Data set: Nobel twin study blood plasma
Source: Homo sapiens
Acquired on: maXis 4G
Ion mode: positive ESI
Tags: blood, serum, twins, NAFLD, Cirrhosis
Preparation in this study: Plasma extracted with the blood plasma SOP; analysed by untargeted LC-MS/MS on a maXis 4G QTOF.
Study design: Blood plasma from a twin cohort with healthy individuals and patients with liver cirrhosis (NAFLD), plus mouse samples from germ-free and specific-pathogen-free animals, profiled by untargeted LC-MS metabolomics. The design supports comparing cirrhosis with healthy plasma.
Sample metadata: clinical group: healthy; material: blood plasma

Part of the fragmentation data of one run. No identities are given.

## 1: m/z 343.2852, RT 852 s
- Tall, >30%: 184.0710, 264.2630
- Medium, 5-30%: 86.0942, 89.0528, 124.9989, 234.8971, 235.9204, 265.2725, 274.0401, 341.2634

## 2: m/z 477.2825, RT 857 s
- Tall, >30%: 477.2849
- Medium, 5-30%: 277.1418, 475.3915
- Short, <5%: 80.9462, 109.1040, 137.0559, 267.1485, 301.1154, 475.3014, 475.3552

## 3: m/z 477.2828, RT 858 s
- Tall, >30%: 477.2852
- Medium, 5-30%: 80.9469, 475.2895
- Short, <5%: 99.0791, 153.0706, 171.0006, 195.1024, 275.1658, 475.2130, 475.3447

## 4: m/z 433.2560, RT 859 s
- Tall, >30%: 433.2554
- Medium, 5-30%: 133.0770, 158.9972, 163.0149, 166.0935, 209.0855, 251.0275, 328.2176, 360.3003, 430.3721

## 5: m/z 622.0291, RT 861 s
- Tall, >30%: 622.0270
- Medium, 5-30%: 229.9266, 236.2326, 264.2724, 280.2601, 282.2776, 602.5845, 604.6047, 605.6091, 619.4252

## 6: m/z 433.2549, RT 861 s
- Tall, >30%: 433.2573
- Medium, 5-30%: 95.0864, 136.0884, 139.0736, 153.0893, 167.0678, 224.2085, 235.0914, 431.3015, 431.3973

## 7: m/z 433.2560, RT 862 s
- Tall, >30%: 433.2556
- Medium, 5-30%: 153.0101, 175.0611, 184.0728, 208.0697, 235.0644, 372.0937, 414.7540, 431.1872
- Short, <5%: 322.1487

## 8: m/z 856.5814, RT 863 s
- Tall, >30%: 184.0725, 856.5775
- Medium, 5-30%: 86.0952, 104.1047, 146.9777, 305.9850, 673.5222, 735.5193, 790.5687, 853.4352

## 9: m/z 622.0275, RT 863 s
- Tall, >30%: 264.2683, 604.6034, 622.0298
- Medium, 5-30%: 236.2375, 262.2509, 263.2577, 309.9485, 540.0012, 605.6002, 619.4077

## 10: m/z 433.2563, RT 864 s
- Tall, >30%: 433.2592
- Medium, 5-30%: 89.9913, 123.0788, 127.0771, 148.9881, 157.0831, 189.1038, 213.0230, 241.0384, 253.1403

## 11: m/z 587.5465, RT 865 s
- Tall, >30%: 587.5491
- Medium, 5-30%: 125.1282, 205.0823, 248.8567, 307.1252, 341.0903, 525.2300, 530.1606, 564.0012, 585.2814

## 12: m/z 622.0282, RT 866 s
- Tall, >30%: 236.2387, 264.2695, 604.6024, 622.0269
- Medium, 5-30%: 262.2442, 309.9535, 540.0079, 586.6055, 602.5847, 605.6109

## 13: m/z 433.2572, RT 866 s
- Tall, >30%: 433.2579
- Medium, 5-30%: 86.0946, 117.9843, 144.9753, 187.0074, 194.9627, 197.0223, 211.0277, 431.1897, 431.3883

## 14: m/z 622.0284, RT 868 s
- Tall, >30%: 236.2362, 264.2683, 604.6055, 605.6004, 622.0276
- Medium, 5-30%: 262.2486, 477.9788, 540.0073, 619.3373, 619.3998

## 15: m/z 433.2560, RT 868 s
- Tall, >30%: 433.2540
- Medium, 5-30%: 86.0945, 165.0918, 184.0724, 219.0474, 229.0176, 339.1749, 431.1515, 431.2397, 431.2705

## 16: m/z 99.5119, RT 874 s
- Tall, >30%: 88.0033, 97.0082, 98.0021
- Medium, 5-30%: 78.9974, 79.9969, 83.9957, 92.9460

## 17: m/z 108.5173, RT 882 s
- Tall, >30%: 97.0103, 106.0133
- Medium, 5-30%: 78.9992, 83.9953, 88.0026, 89.0038, 89.9996, 92.9832, 98.0089, 99.0049

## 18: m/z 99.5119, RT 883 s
- Tall, >30%: 88.0041, 97.0093
- Medium, 5-30%: 78.9988, 89.0018, 98.0064
- Short, <5%: 79.9970, 83.9965, 93.0026

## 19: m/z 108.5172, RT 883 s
- Tall, >30%: 88.0040, 97.0089, 98.0096, 106.0133
- Medium, 5-30%: 75.9474, 78.9988, 79.9981, 93.0074, 99.0034, 107.0116

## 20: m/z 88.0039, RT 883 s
- Tall, >30%: 88.0039
- Medium, 5-30%: 78.9989, 84.0052
- Short, <5%: 77.9343, 83.9935

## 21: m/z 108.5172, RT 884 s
- Tall, >30%: 88.0046, 97.0100, 98.0134, 106.0142
- Medium, 5-30%: 78.9987, 83.9958, 87.0049, 89.0031, 93.9570, 96.0104

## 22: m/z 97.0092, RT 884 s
- Tall, >30%: 87.0021, 88.0038, 97.0096
- Medium, 5-30%: 78.9966, 83.0332, 85.0060, 89.0067, 93.0019, 94.0405

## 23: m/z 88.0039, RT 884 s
- Tall, >30%: 88.0044
- Medium, 5-30%: 76.9324, 76.9985, 79.0026, 79.9960

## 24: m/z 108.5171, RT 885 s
- Tall, >30%: 87.0040, 96.0097, 97.0091, 98.0136
- Medium, 5-30%: 77.9989, 86.0065, 88.0032, 89.0049, 103.9505, 106.0127

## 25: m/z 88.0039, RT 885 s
- Tall, >30%: 76.9311, 78.9977, 80.9387, 84.0044, 86.0072, 88.0033

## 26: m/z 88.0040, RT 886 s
- Tall, >30%: 74.9969, 77.9981, 82.9981, 83.9991, 84.9925, 86.0283

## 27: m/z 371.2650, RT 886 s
- Tall, >30%: 371.2648
- Medium, 5-30%: 86.1007, 94.9442, 156.8862, 178.9412, 180.9562, 184.0764, 264.2667, 314.8759, 362.7552

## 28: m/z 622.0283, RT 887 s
- Tall, >30%: 622.0273
- Medium, 5-30%: 186.9645, 475.9950, 540.0071
- Short, <5%: 227.9861, 245.9365, 455.9830, 477.9789, 557.9968, 615.5850

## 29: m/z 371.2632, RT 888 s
- Tall, >30%: 362.2610, 371.2657
- Medium, 5-30%: 124.0881, 162.9485, 180.9532, 184.0748, 216.9798, 240.0253, 304.8411, 315.8689

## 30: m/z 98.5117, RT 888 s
- Tall, >30%: 87.0041, 96.0091
- Medium, 5-30%: 77.9984, 78.9989, 88.0044, 97.0093
- Short, <5%: 82.9971, 86.0064

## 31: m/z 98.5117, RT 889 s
- Tall, >30%: 87.0040, 96.0089
- Medium, 5-30%: 77.9986, 82.9962, 88.0039, 97.0090
- Short, <5%: 95.0106

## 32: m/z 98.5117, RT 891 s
- Tall, >30%: 87.0041, 96.0092
- Medium, 5-30%: 77.9990, 82.9967, 88.0036, 97.0091
- Short, <5%: 89.0003

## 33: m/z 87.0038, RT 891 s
- Tall, >30%: 77.0001, 87.0039
- Medium, 5-30%: 75.0108, 77.0133, 83.0302, 84.0154

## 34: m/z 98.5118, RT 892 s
- Tall, >30%: 87.0034, 96.0091
- Medium, 5-30%: 77.9990, 97.0078
- Short, <5%: 82.9962, 86.0067, 88.0050

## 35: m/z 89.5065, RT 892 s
- Tall, >30%: 87.0038
- Medium, 5-30%: 77.9987
- Short, <5%: 82.9961, 86.0055, 88.0045

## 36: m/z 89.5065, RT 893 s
- Tall, >30%: 87.0038
- Medium, 5-30%: 77.9987
- Short, <5%: 82.9961, 86.0068

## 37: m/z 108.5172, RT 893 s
- Tall, >30%: 87.0039, 96.0089
- Medium, 5-30%: 77.9983, 82.9966, 86.0056, 95.0109, 105.0140

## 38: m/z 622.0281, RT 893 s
- Tall, >30%: 622.0292
- Medium, 5-30%: 246.9177, 475.9938, 477.9897, 540.0081
- Short, <5%: 245.9387, 269.9360, 333.9454, 393.9695, 415.9772

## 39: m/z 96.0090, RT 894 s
- Tall, >30%: 86.0066
- Medium, 5-30%: 76.9969, 77.9975, 87.0041, 89.9402, 93.0124, 94.0173, 96.0084

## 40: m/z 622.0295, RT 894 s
- Tall, >30%: 622.0315
- Medium, 5-30%: 228.9059, 287.9504, 540.0093, 558.0174
- Short, <5%: 227.9256, 247.9329, 331.9568, 415.9799, 455.9893

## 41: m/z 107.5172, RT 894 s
- Tall, >30%: 86.0062, 87.0043, 88.9318, 95.0115, 96.0081
- Medium, 5-30%: 77.0008, 81.9990, 82.9799, 87.0472, 98.0112

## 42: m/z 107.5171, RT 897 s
- Tall, >30%: 86.0057, 87.0036, 95.0111
- Medium, 5-30%: 76.9998, 77.9970, 88.9316, 90.9018, 96.0090, 97.9537, 104.0170

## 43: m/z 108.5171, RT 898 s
- Tall, >30%: 87.0041, 96.0088
- Medium, 5-30%: 77.9985, 81.9372, 82.9972, 86.0056, 88.0039, 90.9475, 97.0082, 99.9478

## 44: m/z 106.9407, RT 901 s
- Tall, >30%: 77.9982, 81.9367, 86.0069, 87.0043, 96.0096, 99.9481
- Medium, 5-30%: 79.9424, 89.9371, 90.9460, 97.0118

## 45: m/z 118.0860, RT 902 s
- Tall, >30%: 88.9307, 96.0083, 113.9634, 115.9662, 118.0875
- Medium, 5-30%: 75.9275, 87.0054, 97.9337, 107.0242, 115.9422

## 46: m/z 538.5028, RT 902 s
- Tall, >30%: 501.0030, 509.9998, 519.0048
- Medium, 5-30%: 280.8627, 318.7920, 325.8311, 363.7885, 435.7950, 471.8083, 497.6875
